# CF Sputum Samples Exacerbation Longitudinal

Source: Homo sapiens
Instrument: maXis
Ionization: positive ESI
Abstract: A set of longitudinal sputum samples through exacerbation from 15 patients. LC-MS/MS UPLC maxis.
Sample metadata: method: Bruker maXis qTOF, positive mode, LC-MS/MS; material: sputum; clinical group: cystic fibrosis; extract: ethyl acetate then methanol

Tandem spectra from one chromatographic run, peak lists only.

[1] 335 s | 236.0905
119.0915 | 36; 125.9664 | 30; 135.0808 | 100; 151.9288 | 40; 159.0382 | 40; 164.9604 | 30; 178.9271 | 30; 182.8565 | 30; 186.9564 | 29; 191.9446 | 62; 193.9516 | 42; 195.9329 | 39; 196.9174 | 34; 200.9465 | 78; 201.9511 | 34; 209.9478 | 44; 217.0312 | 33; 222.9436 | 32

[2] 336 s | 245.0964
98.9725 | 40; 107.0856 | 73; 110.9765 | 39; 124.9916 | 58; 135.0823 | 100; 136.9954 | 32; 140.9869 | 55; 155.0001 | 32; 156.0418 | 46; 158.9983 | 44; 181.0675 | 28; 185.0160 | 45; 185.9021 | 42; 191.0396 | 62; 197.1493 | 28; 203.9158 | 30; 209.0490 | 32; 230.9291 | 33

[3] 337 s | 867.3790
153.9569 | 3; 175.1932 | 3; 192.0770 | 4; 282.0688 | 3; 327.0327 | 4; 400.1431 | 4; 438.1943 | 3; 453.1718 | 100; 453.2611 | 4; 454.1748 | 31; 455.1705 | 14; 456.1740 | 6; 576.3084 | 3; 687.3162 | 4; 752.8050 | 4; 815.6310 | 3; 828.6301 | 3

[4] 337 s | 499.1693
124.9941 | 52; 154.9983 | 36; 161.0131 | 26; 185.0117 | 49; 230.9363 | 24; 233.0510 | 31; 247.0717 | 26; 251.0617 | 53; 259.0681 | 45; 277.0777 | 51; 305.0631 | 22; 355.1240 | 22; 365.0976 | 33; 399.8644 | 26; 436.7166 | 25; 437.1972 | 100; 438.2024 | 44; 453.1600 | 52

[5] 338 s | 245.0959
107.0866 | 72; 114.0317 | 52; 132.0421 | 44; 135.0802 | 100; 143.0403 | 45; 143.9974 | 47; 153.0274 | 47; 154.0483 | 44; 154.9983 | 49; 160.0488 | 45; 192.9578 | 56; 194.1346 | 54; 203.1443 | 50; 203.9190 | 47; 215.9565 | 52; 230.0812 | 52; 230.9347 | 50; 239.9368 | 47

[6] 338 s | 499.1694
140.0734 | 23; 185.0104 | 38; 209.0519 | 26; 233.0522 | 36; 236.0911 | 23; 278.0821 | 22; 293.0706 | 21; 294.0834 | 23; 337.2169 | 21; 392.8672 | 27; 408.8447 | 29; 410.3431 | 32; 420.8184 | 42; 437.1980 | 100; 439.2045 | 25; 469.9018 | 27; 471.5469 | 24; 489.1886 | 45

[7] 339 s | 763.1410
120.0643 | 25; 129.0994 | 21; 214.1558 | 29; 215.1369 | 72; 281.1629 | 25; 343.1984 | 100; 396.1521 | 23; 451.7370 | 28; 582.9830 | 25; 597.2691 | 32; 613.2008 | 25; 622.6995 | 22; 643.8538 | 26; 645.9866 | 26; 677.7131 | 21; 693.1776 | 26; 705.1071 | 36; 705.7308 | 24

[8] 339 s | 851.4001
180.0710 | 9; 200.2070 | 9; 201.1317 | 9; 218.1497 | 13; 248.0864 | 9; 366.1506 | 9; 437.1955 | 100; 438.1998 | 32; 438.2609 | 11; 439.1954 | 17; 634.7458 | 11; 666.2189 | 12; 673.6676 | 9; 691.7426 | 10; 709.8554 | 11; 727.9177 | 12; 736.0482 | 10; 748.7261 | 9

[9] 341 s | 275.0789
99.9861 | 50; 107.0871 | 52; 133.0412 | 54; 135.0824 | 50; 144.0824 | 64; 156.0656 | 55; 169.0531 | 65; 182.9345 | 75; 193.9849 | 63; 204.9772 | 51; 212.1451 | 51; 212.9467 | 100; 213.9229 | 63; 218.9765 | 51; 219.9229 | 50; 226.9314 | 63; 230.9524 | 59; 235.9627 | 67

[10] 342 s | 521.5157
354.1368 | 38; 360.8914 | 35; 387.9792 | 39; 388.8971 | 41; 395.9937 | 37; 409.8594 | 35; 415.8239 | 43; 422.9850 | 40; 441.4373 | 35; 442.4833 | 40; 451.4920 | 42; 451.6524 | 46; 456.8911 | 42; 462.8447 | 35; 498.5034 | 39; 504.3513 | 37; 507.5048 | 100; 508.0005 | 37

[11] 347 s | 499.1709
145.0179 | 50; 187.0816 | 48; 191.0440 | 53; 197.0152 | 49; 205.0371 | 51; 231.0229 | 75; 275.9588 | 52; 293.0756 | 74; 298.9704 | 47; 299.1218 | 48; 319.0839 | 47; 337.1004 | 62; 355.1072 | 100; 356.1481 | 55; 363.7895 | 48; 383.8390 | 51; 437.1965 | 65; 465.9068 | 48

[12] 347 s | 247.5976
94.9836 | 32; 98.9755 | 90; 107.0862 | 100; 110.9751 | 78; 128.9855 | 44; 135.0813 | 56; 136.9419 | 33; 147.0816 | 33; 154.9537 | 31; 157.1140 | 44; 160.9464 | 38; 166.9396 | 36; 181.0766 | 32; 182.9372 | 34; 200.9462 | 34; 203.9321 | 33; 204.9174 | 32; 207.9226 | 37

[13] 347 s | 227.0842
98.9758 | 85; 107.0857 | 56; 110.9777 | 100; 112.9927 | 70; 114.9217 | 57; 123.0396 | 56; 135.0852 | 86; 136.0815 | 57; 143.0355 | 56; 143.9630 | 59; 143.9960 | 54; 150.0580 | 61; 153.9693 | 57; 155.0092 | 58; 169.0573 | 57; 174.9373 | 61; 184.9671 | 96; 200.9489 | 55

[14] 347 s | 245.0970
105.0713 | 44; 107.0855 | 41; 114.0338 | 23; 133.0411 | 20; 134.0300 | 21; 135.0805 | 100; 140.9864 | 32; 142.9998 | 20; 150.0483 | 27; 161.9832 | 19; 173.0162 | 20; 181.0658 | 22; 185.8966 | 20; 192.9410 | 20; 221.9255 | 21; 230.9303 | 22; 239.9352 | 26; 242.9627 | 21

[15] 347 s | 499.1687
136.9954 | 57; 154.9996 | 49; 191.0358 | 64; 205.0599 | 50; 210.9438 | 45; 217.0573 | 59; 222.0382 | 45; 231.0233 | 87; 265.0755 | 71; 275.0108 | 50; 319.0805 | 52; 337.1003 | 65; 365.0963 | 83; 437.1923 | 48; 438.2026 | 53; 439.1947 | 45; 453.1600 | 87; 471.1681 | 100

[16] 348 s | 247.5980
93.0174 | 19; 98.9758 | 20; 107.0846 | 55; 108.0898 | 32; 114.0327 | 18; 123.0352 | 34; 135.0815 | 100; 140.9857 | 28; 141.0445 | 21; 143.0371 | 47; 160.0463 | 19; 164.9374 | 26; 169.0574 | 33; 175.9447 | 18; 178.0576 | 21; 181.0685 | 31; 200.9430 | 28; 234.9244 | 18

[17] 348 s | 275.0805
107.0882 | 79; 134.9428 | 67; 135.0794 | 100; 140.9869 | 62; 156.0407 | 43; 169.0544 | 77; 178.0579 | 59; 186.9210 | 43; 195.9412 | 45; 198.9586 | 47; 212.9511 | 70; 214.9195 | 49; 222.9258 | 49; 232.9287 | 44; 234.9539 | 65; 240.9505 | 53; 244.9428 | 57; 248.9397 | 67

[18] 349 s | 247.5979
98.9765 | 28; 107.0859 | 63; 108.0903 | 26; 110.9765 | 40; 124.0372 | 20; 124.9721 | 20; 135.0819 | 100; 136.0877 | 25; 136.9920 | 27; 143.0044 | 26; 143.0323 | 30; 148.0465 | 21; 184.9508 | 24; 185.0121 | 22; 191.0416 | 22; 219.9347 | 21; 227.0615 | 27; 240.9301 | 20

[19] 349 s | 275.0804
98.9777 | 35; 105.0721 | 34; 107.0842 | 54; 134.9424 | 58; 135.0831 | 100; 147.0381 | 32; 152.9535 | 49; 160.0463 | 33; 169.0552 | 34; 176.9043 | 33; 180.9479 | 66; 192.9164 | 32; 198.9586 | 36; 214.9216 | 66; 230.9321 | 36; 230.9635 | 40; 234.9567 | 40; 243.9160 | 36

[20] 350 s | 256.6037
107.0856 | 48; 120.9951 | 51; 131.9987 | 45; 133.9010 | 50; 135.0788 | 76; 142.9523 | 52; 165.8127 | 48; 169.0539 | 100; 176.9387 | 76; 187.0680 | 49; 195.1341 | 51; 200.9285 | 51; 202.9280 | 46; 204.9345 | 65; 216.9321 | 98; 234.9444 | 97; 236.9440 | 63; 252.9469 | 74

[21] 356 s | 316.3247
107.0871 | 90; 154.0952 | 72; 171.9237 | 74; 178.0550 | 81; 180.9480 | 81; 204.9337 | 72; 212.1132 | 100; 213.8763 | 83; 215.1034 | 78; 245.9156 | 75; 260.9198 | 72; 261.9193 | 70; 267.9183 | 74; 278.9124 | 70; 292.9276 | 72; 297.9149 | 77; 303.3566 | 94; 316.3217 | 81

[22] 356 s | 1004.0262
221.0784 | 36; 494.7788 | 24; 570.7606 | 44; 628.8730 | 42; 731.7027 | 34; 797.0048 | 22; 837.6258 | 25; 848.7446 | 30; 856.0658 | 28; 873.6709 | 33; 883.5933 | 33; 884.2146 | 42; 884.6348 | 34; 886.6426 | 22; 888.5696 | 28; 944.0057 | 100; 944.9824 | 38; 948.9828 | 23

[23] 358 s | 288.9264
106.0864 | 29; 107.0850 | 52; 111.0212 | 29; 135.0813 | 100; 137.0001 | 36; 154.9984 | 29; 156.0457 | 36; 165.0217 | 45; 169.0498 | 60; 178.0569 | 67; 185.0158 | 30; 200.9257 | 53; 223.8747 | 36; 223.9140 | 29; 236.0972 | 75; 238.9928 | 35; 240.9073 | 35; 269.0793 | 30

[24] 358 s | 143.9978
104.0140 | 43; 116.9338 | 39; 122.0218 | 100; 131.9558 | 34; 133.9828 | 66

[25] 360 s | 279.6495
105.1109 | 44; 112.9949 | 44; 124.9988 | 100; 159.9506 | 47; 163.9446 | 41; 170.9595 | 42; 181.0364 | 62; 184.0748 | 54; 195.9078 | 49; 200.9455 | 42; 210.9698 | 44; 221.9226 | 43; 240.1014 | 97; 241.9525 | 46; 250.1689 | 57; 256.9538 | 49; 258.0428 | 51; 267.9150 | 55

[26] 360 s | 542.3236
134.9995 | 33; 146.9844 | 53; 184.0757 | 100; 333.0490 | 32; 337.2807 | 58; 359.8751 | 35; 386.9763 | 34; 439.0362 | 34; 442.9876 | 35; 451.4981 | 42; 451.9951 | 67; 483.2454 | 66; 484.3821 | 33; 486.2850 | 38; 498.5088 | 39; 499.0066 | 32; 500.4882 | 34; 507.5098 | 37

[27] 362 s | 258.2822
133.0649 | 29; 158.9354 | 43; 192.9440 | 30; 193.9433 | 30; 194.9189 | 36; 196.9091 | 25; 200.9307 | 57; 206.0900 | 27; 218.9417 | 57; 219.0544 | 31; 220.9275 | 25; 230.8728 | 30; 234.9463 | 62; 235.9505 | 45; 236.9465 | 100; 237.9438 | 42; 254.9511 | 35; 256.3018 | 56

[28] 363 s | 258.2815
107.0871 | 35; 114.9879 | 31; 120.9229 | 31; 133.9793 | 31; 134.9440 | 31; 155.9214 | 29; 167.0450 | 34; 173.9336 | 30; 197.9045 | 34; 198.9263 | 83; 200.9246 | 80; 216.9313 | 51; 218.9386 | 42; 222.9258 | 30; 234.9451 | 55; 236.9501 | 100; 252.9499 | 33; 254.9604 | 39

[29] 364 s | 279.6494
104.1083 | 88; 124.9998 | 33; 127.9420 | 35; 136.9302 | 37; 139.0390 | 70; 158.0393 | 55; 162.0136 | 30; 184.0770 | 100; 192.9651 | 33; 194.9257 | 31; 198.9699 | 46; 198.9951 | 31; 229.9303 | 37; 232.9712 | 31; 239.1005 | 31; 240.0339 | 31; 250.1203 | 34; 252.9151 | 45

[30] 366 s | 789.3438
104.1080 | 10; 184.0788 | 10; 286.8925 | 11; 289.1047 | 9; 289.1566 | 100; 290.1661 | 23; 291.1556 | 29; 307.1679 | 12; 339.3033 | 8; 523.1865 | 11; 603.5403 | 10; 605.5626 | 26; 606.5510 | 9; 636.0000 | 8; 676.6773 | 8; 678.6979 | 13; 681.2044 | 12; 786.6017 | 17

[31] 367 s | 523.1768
104.1063 | 22; 123.1169 | 20; 184.0743 | 100; 212.9169 | 27; 261.1371 | 19; 292.9105 | 19; 313.2914 | 19; 342.1136 | 24; 386.8354 | 23; 416.8554 | 24; 422.2812 | 26; 422.8990 | 21; 424.1769 | 19; 434.8968 | 23; 434.9757 | 27; 447.7739 | 22; 502.3465 | 23; 520.3201 | 20

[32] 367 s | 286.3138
128.9841 | 64; 136.0467 | 50; 174.8614 | 44; 180.9132 | 43; 181.9319 | 47; 184.9129 | 52; 196.9241 | 49; 198.9110 | 54; 204.1773 | 43; 221.9937 | 43; 224.9121 | 43; 228.9385 | 47; 232.9337 | 52; 242.9224 | 50; 244.9263 | 100; 252.9395 | 65; 262.9271 | 80; 264.9167 | 91

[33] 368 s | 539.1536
150.9688 | 45; 172.9115 | 47; 293.1592 | 50; 339.9782 | 52; 386.4754 | 63; 386.9881 | 100; 390.9052 | 48; 391.8698 | 45; 395.4747 | 45; 421.1369 | 45; 424.4901 | 48; 428.8172 | 70; 443.0151 | 54; 446.8815 | 49; 455.2292 | 43; 474.8155 | 56; 494.2654 | 46; 503.7972 | 46

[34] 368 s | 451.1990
249.0245 | 39; 299.9037 | 50; 338.3179 | 38; 344.8689 | 41; 350.8667 | 43; 352.8701 | 78; 368.8250 | 40; 369.1507 | 54; 377.3589 | 42; 379.8644 | 37; 391.0036 | 38; 405.1661 | 100; 409.2030 | 42; 417.8393 | 46; 418.5067 | 44; 423.1776 | 48; 424.1868 | 38; 429.1676 | 37

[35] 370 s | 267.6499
98.9853 | 100; 134.9404 | 28; 136.9381 | 70; 166.0793 | 27; 174.0990 | 31; 183.0638 | 26; 184.0722 | 30; 185.9292 | 31; 203.1463 | 34; 203.9158 | 30; 221.9433 | 33; 225.9503 | 32; 232.8790 | 33; 237.9417 | 31; 240.1062 | 31; 240.9351 | 28; 245.9499 | 27; 258.0461 | 29

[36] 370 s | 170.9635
97.9942 | 42; 105.9983 | 29; 116.9307 | 100; 117.0393 | 5; 119.0220 | 41; 131.9072 | 30; 134.0807 | 15; 134.9440 | 80; 135.0041 | 20; 142.9879 | 92; 150.0166 | 47; 152.9560 | 90; 163.9650 | 52

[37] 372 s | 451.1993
161.0474 | 40; 172.9455 | 52; 212.9140 | 40; 255.7111 | 39; 274.8887 | 42; 278.8658 | 40; 306.9270 | 38; 309.0086 | 43; 313.2787 | 100; 326.8780 | 38; 339.0321 | 48; 351.1328 | 85; 367.1795 | 41; 368.8791 | 48; 371.1295 | 50; 387.1524 | 43; 395.2020 | 42; 405.1589 | 66

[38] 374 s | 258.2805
88.9514 | 36; 155.9835 | 34; 192.9081 | 39; 195.9133 | 35; 196.9174 | 33; 198.9211 | 89; 199.9180 | 63; 200.9261 | 100; 201.9250 | 32; 218.8911 | 36; 218.9368 | 75; 225.1241 | 36; 233.2071 | 32; 233.9493 | 36; 234.9423 | 56; 236.9487 | 82; 251.9127 | 41; 254.9585 | 51

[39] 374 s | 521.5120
184.0722 | 60; 211.1173 | 53; 339.2925 | 75; 366.9355 | 63; 373.9221 | 56; 419.1788 | 69; 435.9766 | 59; 437.3406 | 57; 441.3361 | 53; 442.4818 | 89; 459.2508 | 50; 460.2557 | 96; 460.4842 | 72; 480.5007 | 66; 480.8495 | 55; 498.4953 | 100; 499.0110 | 50; 508.0050 | 53

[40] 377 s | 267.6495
104.1104 | 28; 112.9882 | 31; 129.9851 | 29; 142.9356 | 28; 160.1697 | 36; 163.0142 | 41; 177.9063 | 35; 184.0743 | 100; 203.9186 | 30; 207.9627 | 29; 210.9612 | 34; 213.1318 | 42; 217.0928 | 36; 221.9255 | 32; 224.9331 | 30; 228.0150 | 28; 232.0446 | 29; 252.9087 | 33

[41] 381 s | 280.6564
95.0884 | 47; 112.9915 | 50; 118.9200 | 48; 136.9304 | 100; 143.0403 | 56; 154.9445 | 95; 171.1053 | 48; 175.9526 | 50; 183.8995 | 52; 184.0722 | 81; 195.1786 | 49; 197.9493 | 50; 204.9174 | 57; 238.9344 | 51; 244.9179 | 55; 266.9484 | 57; 269.9254 | 55; 278.1650 | 50

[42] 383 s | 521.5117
104.1064 | 38; 184.0738 | 100; 204.0949 | 12; 339.2920 | 27; 358.3740 | 12; 360.8914 | 11; 404.4884 | 11; 433.2126 | 11; 442.4865 | 21; 446.9698 | 13; 459.2479 | 14; 465.3056 | 12; 491.8040 | 15; 501.0003 | 14; 502.8551 | 11; 504.3450 | 18; 505.3351 | 13; 507.5025 | 22

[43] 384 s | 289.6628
104.1104 | 74; 129.0044 | 82; 152.0196 | 73; 165.0217 | 85; 178.9271 | 74; 194.9062 | 66; 200.9455 | 76; 208.0173 | 69; 214.9195 | 77; 214.9399 | 77; 222.9109 | 69; 228.9023 | 78; 230.9339 | 65; 237.9816 | 69; 238.9467 | 74; 246.9358 | 76; 282.9352 | 68; 284.9104 | 100

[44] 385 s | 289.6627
104.1115 | 91; 130.0259 | 64; 139.0295 | 64; 149.1330 | 54; 163.9382 | 55; 180.9561 | 54; 184.0746 | 100; 188.9236 | 60; 197.0515 | 56; 220.9440 | 60; 224.0981 | 58; 224.9092 | 65; 224.9689 | 61; 237.0002 | 76; 240.0975 | 62; 269.9192 | 62; 270.9200 | 57; 274.0287 | 58

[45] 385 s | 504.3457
104.1078 | 16; 105.1150 | 14; 193.0767 | 11; 195.0090 | 12; 272.8894 | 11; 283.9605 | 14; 371.8506 | 13; 410.8835 | 13; 416.8473 | 16; 439.8581 | 12; 443.2634 | 12; 445.2759 | 100; 446.2727 | 12; 452.2025 | 11; 461.2276 | 12; 477.2341 | 16; 502.3331 | 13; 502.4045 | 12

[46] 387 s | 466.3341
140.9581 | 27; 142.0281 | 23; 195.0841 | 24; 216.9198 | 24; 292.3024 | 100; 293.3057 | 60; 310.3141 | 45; 336.8553 | 32; 352.8672 | 23; 370.8829 | 36; 371.8929 | 24; 382.3120 | 24; 385.0174 | 23; 396.8456 | 24; 396.8932 | 31; 401.1748 | 26; 419.1744 | 50; 420.1818 | 25

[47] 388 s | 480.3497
104.1061 | 64; 120.0796 | 27; 136.9349 | 31; 181.0369 | 37; 183.0880 | 28; 184.0737 | 81; 202.0982 | 44; 235.1349 | 35; 240.1118 | 31; 265.2440 | 27; 299.2974 | 26; 331.8733 | 28; 338.8856 | 32; 357.2447 | 27; 364.8683 | 27; 400.8321 | 36; 414.8708 | 34; 480.3451 | 100

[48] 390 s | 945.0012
135.0064 | 42; 178.0948 | 44; 274.9348 | 45; 666.7584 | 32; 726.6939 | 32; 754.3511 | 28; 754.6572 | 26; 785.6957 | 32; 799.3550 | 33; 802.0864 | 40; 823.9847 | 32; 827.9656 | 30; 841.6279 | 41; 842.0090 | 35; 842.1188 | 48; 844.6503 | 29; 848.6692 | 35; 945.0050 | 100

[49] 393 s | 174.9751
101.9479 | 26; 104.0099 | 28; 114.0933 | 36; 131.0742 | 30; 132.0055 | 26; 134.9482 | 18; 136.9791 | 34; 138.9537 | 30; 138.9732 | 31; 141.9546 | 29; 150.0020 | 26; 151.0152 | 20; 152.0663 | 29; 156.9676 | 24; 158.9705 | 52; 158.9881 | 25; 161.1282 | 25; 174.9746 | 100

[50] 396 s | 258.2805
106.0434 | 26; 119.0872 | 27; 126.0982 | 32; 176.9387 | 31; 183.0207 | 30; 187.0762 | 26; 195.9273 | 31; 196.9035 | 28; 198.9212 | 43; 200.9285 | 49; 216.9293 | 26; 218.9399 | 48; 230.9429 | 26; 234.9425 | 89; 236.9496 | 100; 247.1280 | 27; 252.9571 | 43; 254.9575 | 46

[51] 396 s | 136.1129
95.0884 | 27; 95.1311 | 6; 104.9477 | 23; 106.0646 | 52; 108.0841 | 22; 108.9632 | 29; 115.9674 | 23; 116.9310 | 50; 120.0805 | 77; 120.9432 | 33; 121.0887 | 100; 124.9770 | 36; 133.9770 | 22; 134.0968 | 20; 136.1118 | 84

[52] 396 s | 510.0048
104.1112 | 100; 149.0577 | 48; 220.9364 | 67; 288.9220 | 46; 297.2282 | 53; 354.3129 | 47; 363.8882 | 44; 370.8887 | 47; 388.8883 | 47; 390.8973 | 46; 397.1827 | 42; 429.8646 | 54; 449.3123 | 44; 462.1727 | 41; 475.8351 | 43; 507.3055 | 42; 507.8211 | 58; 508.3860 | 99

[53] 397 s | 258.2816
91.0509 | 29; 172.9743 | 32; 191.9473 | 35; 194.9201 | 53; 198.9242 | 40; 199.9162 | 25; 200.9314 | 73; 201.1515 | 25; 212.9169 | 25; 216.9269 | 31; 218.9397 | 100; 219.9347 | 26; 234.9412 | 49; 236.9541 | 37; 237.9418 | 43; 238.9251 | 26; 253.9525 | 50; 254.9633 | 52

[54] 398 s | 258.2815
136.9360 | 23; 146.9151 | 19; 149.0285 | 22; 159.9330 | 23; 168.9048 | 23; 170.9257 | 29; 200.9233 | 27; 210.9207 | 19; 215.9390 | 25; 218.9372 | 50; 230.9344 | 21; 232.8638 | 19; 234.9439 | 51; 236.9482 | 100; 237.9202 | 25; 237.9518 | 24; 252.9520 | 20; 255.9563 | 21

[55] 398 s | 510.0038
135.0642 | 25; 184.0749 | 26; 371.9082 | 23; 388.9018 | 24; 396.7980 | 23; 402.1680 | 27; 405.8442 | 35; 417.0992 | 23; 421.8315 | 31; 446.2506 | 24; 446.8753 | 24; 469.2761 | 54; 470.2726 | 30; 480.7360 | 24; 489.7935 | 28; 490.4852 | 23; 508.3413 | 24; 508.3795 | 100

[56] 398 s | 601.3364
109.0297 | 12; 155.0152 | 10; 231.2540 | 12; 234.0863 | 13; 261.0388 | 10; 262.9187 | 11; 330.9023 | 12; 335.0738 | 10; 341.0506 | 10; 341.3073 | 100; 342.3076 | 18; 342.8539 | 10; 420.1981 | 17; 448.0308 | 11; 448.8484 | 13; 469.7638 | 10; 526.7956 | 10; 527.8010 | 11

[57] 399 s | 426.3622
144.1034 | 100; 220.9357 | 38; 239.0913 | 38; 242.9162 | 33; 269.1707 | 33; 273.8503 | 30; 291.8589 | 36; 306.8643 | 32; 331.1558 | 30; 332.9182 | 35; 359.8524 | 30; 365.2486 | 44; 370.2674 | 34; 379.3874 | 31; 388.3596 | 33; 392.8790 | 40; 424.7797 | 34; 426.3569 | 61

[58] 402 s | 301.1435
134.9417 | 39; 136.9321 | 94; 142.9118 | 43; 158.9253 | 47; 194.9062 | 51; 195.9050 | 56; 196.9063 | 41; 203.9158 | 40; 215.8834 | 44; 216.9257 | 50; 218.9029 | 100; 222.9466 | 61; 231.9385 | 48; 233.0248 | 52; 249.8920 | 57; 269.1217 | 43; 276.1572 | 47; 292.9105 | 62

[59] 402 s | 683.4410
153.0200 | 8; 177.1161 | 6; 222.1390 | 9; 256.9762 | 7; 350.9009 | 4; 397.2541 | 7; 423.3575 | 7; 446.8142 | 5; 498.7621 | 4; 519.9752 | 8; 522.8791 | 5; 539.8066 | 6; 572.2164 | 11; 575.4392 | 8; 593.7723 | 8; 639.2968 | 4; 666.7173 | 5; 683.4377 | 100

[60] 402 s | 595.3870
112.0532 | 7; 117.0242 | 7; 120.0774 | 10; 135.0064 | 10; 235.9994 | 7; 261.1661 | 8; 301.1526 | 8; 302.1412 | 8; 405.6919 | 7; 463.8257 | 7; 493.0715 | 7; 503.8062 | 7; 510.8304 | 9; 519.5396 | 6; 526.2841 | 7; 536.8190 | 6; 552.4382 | 9; 595.3882 | 100
